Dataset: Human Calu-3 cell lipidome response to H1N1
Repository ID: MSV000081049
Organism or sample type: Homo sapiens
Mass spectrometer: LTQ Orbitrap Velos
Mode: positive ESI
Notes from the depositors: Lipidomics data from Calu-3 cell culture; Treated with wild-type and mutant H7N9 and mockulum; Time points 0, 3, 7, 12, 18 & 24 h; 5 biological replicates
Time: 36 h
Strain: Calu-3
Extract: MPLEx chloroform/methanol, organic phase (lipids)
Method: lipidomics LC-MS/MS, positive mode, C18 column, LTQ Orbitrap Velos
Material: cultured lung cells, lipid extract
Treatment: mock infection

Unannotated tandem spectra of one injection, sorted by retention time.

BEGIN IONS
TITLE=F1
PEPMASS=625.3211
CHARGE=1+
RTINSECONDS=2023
147.117 2
148.120 2
149.124 1
190.167 1
244.996 1
247.001 1
248.004 1
297.115 1
323.034 1
379.096 1
380.099 2
434.157 3
435.159 9
436.161 16
437.165 10
513.196 1
569.249 1
625.322 100
END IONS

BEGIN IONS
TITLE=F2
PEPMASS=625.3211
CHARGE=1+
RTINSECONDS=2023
217.163 15
243.076 10
267.202 37
274.185 15
279.185 10
281.157 12
337.177 16
339.117 16
341.322 98
357.180 14
437.196 41
512.306 18
513.145 39
568.503 20
569.359 100
569.990 21
581.036 13
607.962 13
END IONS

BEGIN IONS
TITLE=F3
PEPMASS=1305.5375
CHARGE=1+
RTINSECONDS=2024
629.170 1
668.208 1
669.201 5
683.230 15
684.234 27
685.230 100
1298.017 1
1305.543 2
END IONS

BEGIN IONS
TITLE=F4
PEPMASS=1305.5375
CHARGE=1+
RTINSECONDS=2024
669.237 3
683.261 16
684.282 27
685.250 100
1037.542 2
END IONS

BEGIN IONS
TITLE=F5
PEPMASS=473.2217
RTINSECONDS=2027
117.010 4
147.020 8
147.116 1
165.031 7
210.991 3
229.002 4
305.034 3
305.129 4
361.094 9
361.193 100
387.147 2
417.159 55
417.255 80
473.221 44
END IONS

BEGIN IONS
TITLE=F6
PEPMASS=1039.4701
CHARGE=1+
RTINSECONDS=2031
419.236 29
584.085 30
601.592 25
637.549 30
643.366 35
651.937 45
722.957 27
741.352 30
744.477 29
812.441 46
821.555 28
892.447 35
951.319 51
952.591 36
954.410 54
1003.161 30
1017.515 68
1021.921 100
END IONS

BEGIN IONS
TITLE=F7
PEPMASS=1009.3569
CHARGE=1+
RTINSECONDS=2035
896.331 4
897.283 23
951.306 2
952.541 30
953.341 100
954.169 4
END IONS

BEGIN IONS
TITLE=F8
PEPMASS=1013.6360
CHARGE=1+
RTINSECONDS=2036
393.350 30
590.365 9
643.328 100
842.099 10
901.484 8
920.117 10
926.675 10
928.929 9
937.532 10
950.312 14
951.376 9
955.731 12
957.285 43
977.486 9
981.893 12
995.275 15
996.392 14
1005.392 10
END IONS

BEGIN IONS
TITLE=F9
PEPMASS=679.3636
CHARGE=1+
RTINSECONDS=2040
184.072 16
224.768 3
411.392 3
463.449 13
483.453 18
492.325 4
497.280 10
507.677 20
551.431 6
591.045 8
593.700 9
634.444 7
652.531 18
661.539 74
662.605 100
END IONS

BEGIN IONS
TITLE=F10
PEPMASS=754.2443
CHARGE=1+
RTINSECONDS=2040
132.952 2
146.982 5
184.073 100
229.120 2
241.215 2
338.836 2
454.299 2
472.997 2
495.470 2
509.156 2
571.467 7
602.653 2
610.415 2
613.112 3
631.125 3
655.496 2
656.504 2
671.170 13
END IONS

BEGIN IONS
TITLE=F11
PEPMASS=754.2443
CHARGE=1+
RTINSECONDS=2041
184.018 75
393.287 20
467.251 38
497.303 36
499.511 18
581.573 20
608.708 17
612.666 37
655.641 100
656.718 21
679.639 23
694.550 72
695.630 50
698.063 25
712.220 17
735.576 91
736.420 66
737.144 17
END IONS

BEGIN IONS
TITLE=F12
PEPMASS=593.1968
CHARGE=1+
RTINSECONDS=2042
184.141 2
229.086 1
234.000 1
309.252 1
310.312 2
363.151 3
451.417 1
494.238 1
505.490 6
506.352 6
532.289 2
534.441 2
537.111 100
539.545 2
565.140 2
574.632 5
575.486 5
584.967 2
END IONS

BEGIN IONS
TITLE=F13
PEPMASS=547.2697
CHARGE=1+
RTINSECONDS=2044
137.112 7
219.171 8
237.240 18
311.313 18
339.319 20
393.485 15
450.985 12
473.055 8
486.416 10
487.263 22
489.183 12
491.428 7
502.758 10
504.740 7
519.781 7
528.500 32
529.429 100
530.352 59
END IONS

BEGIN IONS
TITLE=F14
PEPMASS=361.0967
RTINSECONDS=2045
119.027 4
147.031 6
159.054 7
165.060 5
207.224 8
215.195 5
222.985 4
240.222 4
249.097 4
279.140 8
293.255 2
296.124 4
299.274 5
302.998 2
305.112 100
331.259 3
333.253 2
343.219 25
END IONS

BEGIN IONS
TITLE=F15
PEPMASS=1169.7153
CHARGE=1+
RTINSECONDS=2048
574.218 38
683.341 42
741.872 50
784.028 40
876.295 67
886.245 51
925.568 50
1024.828 51
1110.670 42
1112.137 39
1128.670 39
1129.636 46
1134.065 53
1151.892 75
1152.770 100
1156.400 46
1158.472 41
1162.967 70
END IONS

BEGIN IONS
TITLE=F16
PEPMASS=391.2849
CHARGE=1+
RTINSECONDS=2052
71.099 9
113.144 34
148.951 81
162.996 1
166.999 13
191.243 1
251.139 2
261.019 26
277.260 1
279.123 100
294.234 1
321.127 2
328.183 1
329.258 2
330.923 3
349.678 2
373.385 11
374.390 1
END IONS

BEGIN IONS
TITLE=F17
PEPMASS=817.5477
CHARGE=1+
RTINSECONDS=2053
99.023 3
129.848 4
132.932 4
152.962 4
163.112 21
184.073 44
185.076 5
219.174 100
241.995 4
337.274 4
357.779 3
416.789 4
436.341 4
449.797 4
481.238 10
507.250 4
768.548 4
802.128 4
END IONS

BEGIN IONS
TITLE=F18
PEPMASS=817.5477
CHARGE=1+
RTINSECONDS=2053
184.102 4
219.183 5
431.214 5
457.387 7
459.295 4
479.321 9
481.215 24
483.479 4
507.357 21
576.295 73
631.217 8
632.421 100
688.431 19
719.479 7
757.429 4
758.514 11
799.583 40
800.759 4
END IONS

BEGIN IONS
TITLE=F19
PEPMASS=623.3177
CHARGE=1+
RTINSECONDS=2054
215.142 2
216.146 2
224.055 2
271.205 4
272.208 6
273.211 4
279.113 2
280.117 4
336.179 2
337.183 2
433.153 4
434.157 13
435.159 12
454.125 2
455.128 2
510.189 3
511.190 6
623.316 100
END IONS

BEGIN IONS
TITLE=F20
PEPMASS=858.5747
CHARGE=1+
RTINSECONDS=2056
184.066 75
503.110 21
504.252 12
534.232 14
598.549 15
602.358 12
673.693 46
771.567 49
772.523 18
773.512 20
797.967 13
798.926 26
799.742 32
815.494 19
817.341 12
823.691 14
840.624 100
841.576 42
END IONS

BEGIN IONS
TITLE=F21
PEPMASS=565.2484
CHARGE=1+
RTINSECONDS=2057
215.062 2
241.170 2
271.193 5
279.106 3
335.208 11
364.302 3
365.291 3
371.082 3
423.455 15
424.365 35
453.181 4
504.363 4
505.253 2
509.164 58
509.806 2
546.385 27
547.405 100
548.454 6
END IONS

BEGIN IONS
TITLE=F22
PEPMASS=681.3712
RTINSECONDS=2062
93.968 5
184.073 100
185.078 12
232.844 6
298.677 6
330.028 6
387.916 6
414.378 6
508.104 6
550.682 6
595.637 6
633.347 6
END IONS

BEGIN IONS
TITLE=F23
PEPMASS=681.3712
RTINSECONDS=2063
325.263 19
364.411 26
423.333 24
457.943 18
465.247 19
470.564 26
500.534 23
554.390 25
557.433 33
596.839 19
619.510 21
621.355 47
635.266 25
636.860 52
645.311 20
653.142 18
662.987 100
663.625 25
END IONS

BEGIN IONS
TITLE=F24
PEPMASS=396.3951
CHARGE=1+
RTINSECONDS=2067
139.103 7
169.016 6
185.090 4
223.064 100
241.072 10
253.168 8
258.231 6
270.033 9
312.217 17
336.234 10
351.365 5
351.991 5
353.181 5
355.191 4
360.314 12
361.194 24
378.360 28
379.236 11
END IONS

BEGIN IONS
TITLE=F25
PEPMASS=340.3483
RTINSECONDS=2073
185.131 1
199.172 1
200.196 1
214.198 2
227.212 2
228.288 2
241.120 2
242.142 3
255.218 3
256.145 3
269.220 2
270.283 3
283.331 1
284.236 3
303.355 3
305.284 46
322.301 6
323.268 100
END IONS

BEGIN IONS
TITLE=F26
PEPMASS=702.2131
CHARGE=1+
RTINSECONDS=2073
133.085 13
179.105 9
184.073 100
185.076 11
219.174 82
220.096 18
253.777 6
260.162 8
306.108 37
321.909 6
339.289 73
346.173 8
364.261 10
453.102 6
490.041 5
577.230 7
647.280 6
663.034 5
END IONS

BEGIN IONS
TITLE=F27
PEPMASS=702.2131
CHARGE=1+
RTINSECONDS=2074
177.011 25
184.084 76
403.364 28
445.474 22
519.480 40
582.427 33
630.558 25
641.421 15
643.573 26
658.761 25
660.555 21
666.178 20
671.746 55
674.379 34
675.804 27
683.817 100
684.500 27
685.685 36
END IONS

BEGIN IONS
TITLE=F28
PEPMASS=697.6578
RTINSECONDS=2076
294.325 49
363.417 27
494.564 31
509.490 30
518.589 73
536.497 39
561.402 60
562.688 48
573.805 59
599.571 76
613.529 24
625.379 38
655.268 100
662.439 33
670.326 24
675.358 25
679.341 89
680.408 32
END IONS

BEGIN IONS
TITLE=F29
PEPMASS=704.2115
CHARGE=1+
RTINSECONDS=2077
183.971 100
239.268 8
321.187 9
467.332 18
499.226 8
517.505 8
581.987 12
587.549 13
623.762 8
625.552 8
627.365 11
642.654 8
643.528 18
644.462 10
659.687 9
668.599 13
685.635 56
686.578 29
END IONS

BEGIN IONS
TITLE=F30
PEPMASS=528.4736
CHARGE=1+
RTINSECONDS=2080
259.236 8
338.119 9
387.366 10
405.118 9
444.175 17
446.038 10
450.323 9
454.337 14
468.240 66
469.252 28
470.277 21
493.383 14
499.866 8
501.067 8
510.385 97
511.446 100
519.392 37
520.225 18
END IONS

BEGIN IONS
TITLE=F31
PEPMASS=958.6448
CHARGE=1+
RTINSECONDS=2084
436.435 30
621.459 97
774.493 36
815.484 38
838.522 37
860.597 33
870.529 44
873.787 49
897.438 47
899.628 70
901.634 30
923.364 35
939.765 36
940.738 100
941.636 48
949.392 96
950.314 51
953.198 49
END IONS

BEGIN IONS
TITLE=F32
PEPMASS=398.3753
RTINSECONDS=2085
111.083 34
128.052 22
137.111 34
171.146 34
172.986 49
212.105 41
218.119 51
224.059 100
299.239 22
300.175 47
314.199 35
321.307 61
336.277 19
343.184 42
353.354 31
355.208 19
379.437 47
380.135 54
END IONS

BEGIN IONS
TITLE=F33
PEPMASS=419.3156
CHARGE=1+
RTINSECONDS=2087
85.117 10
99.100 2
113.114 8
127.063 56
141.072 11
149.045 3
261.047 14
275.100 100
279.129 4
289.102 18
293.146 22
307.175 3
END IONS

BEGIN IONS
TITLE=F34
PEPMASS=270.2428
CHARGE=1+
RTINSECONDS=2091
124.027 3
136.137 4
143.974 3
158.199 10
163.209 5
178.122 3
189.193 6
210.098 26
211.189 7
212.109 4
226.205 5
227.056 12
234.281 11
238.253 6
242.305 4
245.229 5
252.186 100
253.262 66
END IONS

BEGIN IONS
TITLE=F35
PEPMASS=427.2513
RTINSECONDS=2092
129.024 12
165.017 3
178.959 46
194.962 7
247.058 61
261.015 73
263.060 5
269.147 100
276.890 3
287.221 21
329.103 84
343.050 4
345.176 3
347.184 3
367.034 4
409.379 6
410.291 4
411.237 4
END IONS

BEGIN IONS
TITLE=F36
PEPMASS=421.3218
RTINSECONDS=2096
117.975 15
145.106 13
149.023 100
150.027 73
155.010 44
223.103 19
278.312 17
321.142 17
341.110 15
346.021 15
403.358 23
END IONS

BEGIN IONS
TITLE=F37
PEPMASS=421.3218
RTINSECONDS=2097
127.041 29
155.058 13
241.083 20
275.186 17
276.250 29
277.170 29
280.864 16
289.308 12
291.073 24
295.259 15
297.202 12
309.189 17
321.177 17
361.055 44
363.187 19
377.324 12
403.343 100
404.270 31
END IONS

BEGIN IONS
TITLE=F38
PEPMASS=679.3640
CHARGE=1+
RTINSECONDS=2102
184.103 26
331.205 16
366.934 11
388.158 84
449.367 11
477.406 11
499.283 11
561.408 26
565.612 10
573.499 13
588.980 9
608.839 11
616.197 16
636.603 12
650.813 9
660.935 59
661.663 100
662.588 87
END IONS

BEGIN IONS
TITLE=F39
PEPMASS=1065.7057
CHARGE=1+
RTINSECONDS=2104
414.064 4
505.437 4
568.247 9
651.563 5
687.495 10
791.770 6
837.428 4
919.484 10
936.802 8
978.309 8
1005.613 8
1006.681 10
1009.589 8
1022.149 5
1025.813 10
1029.453 7
1047.839 9
1065.703 100
END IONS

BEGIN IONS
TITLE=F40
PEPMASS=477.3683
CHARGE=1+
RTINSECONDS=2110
185.006 5
239.206 5
335.229 5
380.242 6
395.316 5
407.127 7
415.170 5
417.275 28
419.128 11
420.113 12
424.424 4
430.997 5
434.158 6
435.113 6
441.791 5
459.376 53
460.291 45
477.366 100
END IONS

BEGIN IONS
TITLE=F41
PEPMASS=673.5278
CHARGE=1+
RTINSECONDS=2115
184.009 5
339.381 3
407.390 3
451.245 4
490.401 8
511.459 3
540.274 4
559.842 4
570.444 4
593.343 6
611.572 8
613.496 7
614.514 11
617.419 12
645.168 7
648.136 3
655.171 10
673.522 100
END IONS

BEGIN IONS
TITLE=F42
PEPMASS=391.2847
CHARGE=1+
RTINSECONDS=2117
113.152 21
148.982 70
166.948 14
251.092 1
261.139 20
279.143 100
280.164 1
289.241 1
373.438 5
374.141 2
END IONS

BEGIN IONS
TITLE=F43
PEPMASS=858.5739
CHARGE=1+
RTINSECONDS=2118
184.078 100
503.097 13
504.199 13
598.599 32
618.211 19
673.772 34
675.582 12
696.697 22
766.398 12
771.526 24
784.548 16
796.522 15
798.689 45
799.764 27
814.536 12
840.562 82
841.542 57
849.719 15
END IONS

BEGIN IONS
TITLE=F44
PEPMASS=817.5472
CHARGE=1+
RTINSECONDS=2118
184.064 7
283.252 5
431.258 6
457.302 43
459.139 23
460.163 7
461.256 8
463.341 10
479.237 36
481.330 36
507.251 16
632.713 7
719.662 8
744.523 12
758.610 6
773.642 8
799.482 100
800.577 5
END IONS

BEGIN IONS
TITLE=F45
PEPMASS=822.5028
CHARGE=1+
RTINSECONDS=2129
386.254 30
604.351 100
605.359 2
639.409 1
763.636 6
804.489 3
813.529 2
END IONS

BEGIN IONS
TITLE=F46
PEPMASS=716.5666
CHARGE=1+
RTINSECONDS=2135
95.086 3
133.086 4
135.117 3
149.132 2
163.110 4
177.109 2
184.073 100
191.142 2
217.158 4
219.174 15
266.285 2
280.263 4
339.289 34
353.268 14
378.238 6
473.177 2
511.100 2
575.506 3
END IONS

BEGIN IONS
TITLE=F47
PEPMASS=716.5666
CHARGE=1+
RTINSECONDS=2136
219.269 53
323.226 44
344.187 47
423.927 40
445.278 59
489.777 46
502.380 42
522.372 100
543.526 73
591.061 40
618.732 50
631.980 45
657.590 54
662.261 57
684.314 39
699.715 42
700.728 52
707.441 65
END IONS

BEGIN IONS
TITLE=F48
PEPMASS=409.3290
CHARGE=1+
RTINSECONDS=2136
95.086 10
96.027 4
107.129 4
109.101 12
113.107 4
117.126 4
123.117 10
137.133 6
203.248 5
305.310 4
391.260 4
409.328 100
END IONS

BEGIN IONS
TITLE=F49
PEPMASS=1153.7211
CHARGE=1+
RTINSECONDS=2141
520.584 57
588.125 48
765.531 36
830.489 60
865.521 60
914.081 77
939.772 100
943.839 42
1013.328 54
1019.699 33
1074.136 36
1089.837 32
1095.623 84
1109.366 48
1117.229 35
1136.797 35
1139.796 49
1140.464 37
END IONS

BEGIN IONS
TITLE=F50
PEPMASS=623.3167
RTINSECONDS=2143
323.037 4
335.249 3
337.178 12
377.075 4
378.187 11
379.109 5
434.184 4
435.216 7
455.205 3
510.398 11
511.273 13
566.217 26
567.234 100
593.435 3
END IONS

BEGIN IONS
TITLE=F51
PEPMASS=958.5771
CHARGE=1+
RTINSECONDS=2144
460.226 23
560.514 17
657.441 18
675.370 24
686.591 25
797.425 36
838.490 48
840.442 32
855.662 27
871.602 18
896.190 32
899.738 32
912.629 20
923.671 18
937.106 22
940.463 100
941.216 22
948.621 19
END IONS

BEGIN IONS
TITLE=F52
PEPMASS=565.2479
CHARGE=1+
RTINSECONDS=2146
104.107 7
117.010 37
147.021 9
147.117 3
165.031 2
223.052 3
251.046 3
307.109 10
321.029 7
363.172 11
377.091 9
397.059 4
424.386 2
453.123 7
479.174 9
509.185 21
535.237 5
565.247 100
END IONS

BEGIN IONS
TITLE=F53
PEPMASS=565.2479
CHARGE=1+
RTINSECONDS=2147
171.192 1
271.320 2
307.116 1
309.152 1
335.246 3
363.177 4
371.150 2
397.184 1
423.477 3
424.445 5
453.169 7
505.372 2
509.187 100
510.310 2
535.372 10
546.404 9
547.482 23
548.384 4
END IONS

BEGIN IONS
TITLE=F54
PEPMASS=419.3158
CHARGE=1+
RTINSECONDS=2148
71.101 5
85.121 11
113.090 7
127.061 48
141.119 11
148.969 8
261.110 25
275.114 100
279.174 2
289.105 22
293.136 20
307.244 6
401.307 2
END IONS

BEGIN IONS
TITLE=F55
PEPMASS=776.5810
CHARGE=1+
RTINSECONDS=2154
183.961 100
185.077 3
429.288 3
507.526 3
508.453 4
591.462 10
602.455 3
615.438 3
635.666 4
678.748 2
703.431 3
716.710 6
717.480 8
718.954 3
740.576 6
758.680 84
759.473 3
768.093 3
END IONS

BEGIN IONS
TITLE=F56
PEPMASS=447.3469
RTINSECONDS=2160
141.085 47
149.118 8
289.167 46
307.187 43
328.910 8
361.084 6
365.210 7
389.321 7
391.203 28
402.731 6
405.207 6
416.138 7
429.313 65
430.153 25
431.193 33
435.262 9
438.388 24
447.344 100
END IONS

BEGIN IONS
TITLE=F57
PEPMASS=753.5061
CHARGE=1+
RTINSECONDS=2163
337.176 3
525.422 6
553.414 5
567.499 6
581.351 3
599.484 13
642.519 3
661.615 9
679.498 35
693.574 5
694.858 5
695.807 3
697.510 19
717.647 3
720.708 3
735.534 100
736.433 5
753.508 40
END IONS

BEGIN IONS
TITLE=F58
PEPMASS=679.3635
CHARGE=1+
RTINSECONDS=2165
184.056 26
421.368 19
467.357 18
472.016 20
494.441 26
506.382 21
514.889 22
561.368 37
576.035 20
585.102 27
617.397 22
633.425 30
634.662 23
642.037 20
645.526 25
660.846 100
661.725 72
662.609 20
END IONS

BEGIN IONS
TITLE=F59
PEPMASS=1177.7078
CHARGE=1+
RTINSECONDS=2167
722.555 1
723.559 1
724.558 3
794.815 1
884.608 15
885.610 41
886.612 100
1133.718 9
1159.698 3
1177.703 5
END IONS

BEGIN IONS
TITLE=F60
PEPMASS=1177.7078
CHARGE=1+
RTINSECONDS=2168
884.714 13
885.695 46
886.670 100
887.599 2
1133.826 2
1159.797 8
END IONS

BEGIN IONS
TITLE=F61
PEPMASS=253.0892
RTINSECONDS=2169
59.089 25
125.106 6
137.139 8
153.125 5
165.200 12
168.992 10
175.046 11
177.053 11
193.004 53
194.968 89
197.086 7
207.232 18
209.064 5
211.048 100
217.245 23
225.215 8
235.225 96
236.177 8
END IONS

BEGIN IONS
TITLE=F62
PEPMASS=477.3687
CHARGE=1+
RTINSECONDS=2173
225.260 11
266.110 10
281.293 11
291.035 9
343.017 10
351.165 10
365.274 22
369.969 17
389.304 16
391.337 8
407.394 13
416.806 20
419.248 20
435.399 21
445.190 17
459.408 71
460.275 100
468.555 18
END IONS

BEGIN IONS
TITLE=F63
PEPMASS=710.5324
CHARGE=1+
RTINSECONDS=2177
184.016 100
185.050 11
393.227 7
447.399 13
448.382 9
450.442 7
498.439 6
551.257 8
564.928 6
574.669 7
586.647 9
625.098 12
650.692 6
664.376 20
675.481 7
682.103 7
692.362 26
693.029 8
END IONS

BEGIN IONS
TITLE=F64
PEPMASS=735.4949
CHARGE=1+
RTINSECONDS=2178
173.117 16
183.993 54
210.926 29
243.172 21
261.216 24
265.154 31
299.176 33
303.244 20
317.209 27
453.246 53
457.412 17
473.351 26
475.385 59
496.340 25
581.514 48
599.523 100
716.671 35
717.530 21
END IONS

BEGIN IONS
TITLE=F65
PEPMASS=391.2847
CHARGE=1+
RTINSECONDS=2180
113.057 27
148.932 71
166.936 15
251.032 1
259.076 1
260.300 3
261.073 21
275.187 1
279.067 100
289.120 1
373.263 4
END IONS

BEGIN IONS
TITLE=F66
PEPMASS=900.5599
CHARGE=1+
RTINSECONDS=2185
287.000 16
617.603 19
619.321 11
640.666 12
739.751 12
759.392 11
802.501 12
813.765 25
815.585 100
840.198 20
841.458 25
842.586 17
844.863 12
855.361 13
864.493 19
878.914 12
882.591 40
883.605 21
END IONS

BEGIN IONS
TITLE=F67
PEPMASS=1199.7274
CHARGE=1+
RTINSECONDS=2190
733.285 13
884.685 16
885.748 40
897.793 14
996.319 22
1012.648 16
1074.559 14
1088.686 13
1098.840 17
1112.759 17
1139.691 17
1148.397 13
1169.323 48
1173.534 30
1175.527 28
1180.142 17
1181.876 100
1183.663 13
END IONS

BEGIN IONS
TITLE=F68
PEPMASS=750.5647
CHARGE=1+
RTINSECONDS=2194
183.958 100
184.993 8
495.472 4
512.540 5
523.532 4
532.282 6
546.380 4
566.459 4
567.588 3
609.495 3
626.455 4
627.529 3
689.558 6
691.370 9
728.200 6
731.767 13
732.490 25
733.580 8
END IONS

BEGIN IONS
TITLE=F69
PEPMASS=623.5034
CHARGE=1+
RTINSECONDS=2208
185.075 7
201.213 7
319.268 9
336.199 8
337.331 94
339.386 100
361.377 8
433.310 7
435.328 10
495.069 7
505.380 8
510.238 6
511.310 13
549.508 9
566.462 7
567.360 27
593.416 12
605.680 25
END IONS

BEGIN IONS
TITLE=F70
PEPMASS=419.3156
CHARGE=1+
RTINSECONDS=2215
71.085 2
85.073 6
113.145 3
127.069 36
141.188 4
148.984 16
261.088 11
272.762 1
275.083 100
279.172 1
289.157 12
293.155 15
307.173 1
401.364 2
END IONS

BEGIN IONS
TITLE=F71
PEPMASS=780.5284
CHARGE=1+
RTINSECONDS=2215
184.034 31
252.084 6
422.352 6
484.430 6
532.459 6
533.293 9
540.453 6
562.329 8
586.391 7
590.374 6
682.522 8
720.525 20
721.548 100
722.774 8
724.526 15
762.719 28
763.698 18
766.249 11
END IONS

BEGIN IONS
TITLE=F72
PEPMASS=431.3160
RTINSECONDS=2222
98.984 100
208.953 33
210.950 17
312.299 1
318.922 3
320.919 6
375.208 2
413.080 1
END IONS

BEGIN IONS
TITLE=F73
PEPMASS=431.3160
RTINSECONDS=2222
208.890 10
210.844 7
289.092 2
312.358 2
318.863 52
319.847 5
320.867 100
321.935 6
343.073 1
373.067 2
375.232 5
413.231 5
414.068 1
END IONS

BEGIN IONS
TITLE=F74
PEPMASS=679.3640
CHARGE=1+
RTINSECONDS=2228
102.912 3
133.085 5
152.116 3
184.073 100
185.076 33
186.077 25
247.200 3
262.317 4
305.232 3
392.810 3
427.487 3
585.314 3
END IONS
